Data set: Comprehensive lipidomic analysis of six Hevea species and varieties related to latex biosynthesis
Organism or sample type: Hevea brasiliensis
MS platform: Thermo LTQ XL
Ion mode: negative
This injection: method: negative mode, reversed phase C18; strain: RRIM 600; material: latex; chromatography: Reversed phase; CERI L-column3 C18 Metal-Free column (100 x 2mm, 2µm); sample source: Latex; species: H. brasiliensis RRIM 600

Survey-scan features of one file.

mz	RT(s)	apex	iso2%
485.3	1279	5.0e3	-
1146.0	1282	2.9e3	-
715.2	1284	3.8e3	-
295.0	1284	2.2e3	-
737.6	1285	4.8e3	-
1262.7	1286	2.6e3	-
870.7	1292	5.1e3	-
690.6	1297	2.8e3	-
902.7	1300	6.7e3	-
233.2	1303	7.9e3	-
543.1	1311	6.3e3	-
485.3	1316	6.1e3	-
502.1	1316	4.9e3	-
250.2	1316	2.6e3	-
704.6	1328	5.9e3	-
714.6	1328	5.4e3	-
501.1	1330	1.3e4	-
668.6	1330	5.6e3	-
731.6	1330	4.1e3	-
916.7	1334	4.9e3	-
1262.7	1334	2.3e3	-
881.6	1336	6.4e3	-
517.1	1336	3.4e3	-
503.2	1336	1.9e3	-
924.7	1344	1.0e4	-
882.2	1344	4.0e3	-
765.6	1351	4.2e3	-
642.1	1351	2.8e3	-
638.2	1353	2.4e3	-
425.1	1357	4.2e3	-
682.6	1361	2.0e4	-
249.1	1361	1.6e4	-
1146.0	1361	2.3e3	-
718.6	1365	1.8e4	-
728.6	1365	1.8e4	-
745.6	1365	1.7e4	-
883.7	1378	1.1e5	20
873.6	1378	3.8e4	-
900.7	1378	1.1e4	-
1262.7	1378	3.1e3	-
250.2	1382	3.1e3	-
926.7	1390	1.6e4	-
543.1	1390	5.3e3	-
742.7	1394	8.9e3	-
732.6	1394	5.6e3	-
485.3	1412	6.9e3	-
1122.3	1412	3.0e3	-
729.2	1412	2.1e3	-
859.7	1416	6.1e4	15
849.6	1416	2.1e4	-
1029.8	1420	4.7e3	-
885.7	1424	1.8e5	19
875.7	1424	5.4e4	-
902.7	1424	1.6e4	-
1055.8	1428	2.1e4	-
425.1	1437	4.4e3	-
1344.9	1437	1.9e3	-
928.7	1441	2.6e4	-
945.7	1441	9.8e3	-
1077.3	1445	2.6e3	-
873.7	1449	5.0e3	-
806.2	1457	6.9e3	-
925.2	1457	3.4e3	-
715.2	1457	3.2e3	-
250.2	1457	3.1e3	-
1031.8	1461	1.2e4	-
790.2	1465	1.7e4	-
1251.9	1465	5.1e3	-
1057.8	1469	2.2e4	-
926.2	1469	2.6e3	-
887.7	1474	2.4e5	19
877.7	1474	6.8e4	-
904.7	1474	2.1e4	-
986.6	1474	6.1e3	-
485.3	1474	6.1e3	-
219.8	1474	2.4e3	-
233.2	1486	7.0e3	-
1146.0	1490	2.0e3	-
249.1	1497	1.6e4	-
1052.8	1497	7.2e3	-
638.1	1497	3.0e3	-
1244.9	1497	2.0e3	-
881.2	1499	9.1e3	-
1033.8	1499	8.6e3	-
1253.9	1499	8.3e3	-
1059.8	1507	2.4e4	26
880.4	1511	1.8e3	-
543.1	1515	4.2e3	-
915.7	1526	2.3e4	-
1089.8	1526	7.5e3	-
905.7	1526	6.0e3	-
1106.1	1526	2.9e3	-
1229.9	1530	1.1e4	-
1262.7	1534	3.0e3	-
503.1	1534	3.0e3	-
250.1	1534	2.8e3	-
1255.9	1538	7.1e3	-
295.0	1538	2.5e3	-
1061.8	1540	8.7e3	-
485.3	1542	6.0e3	-
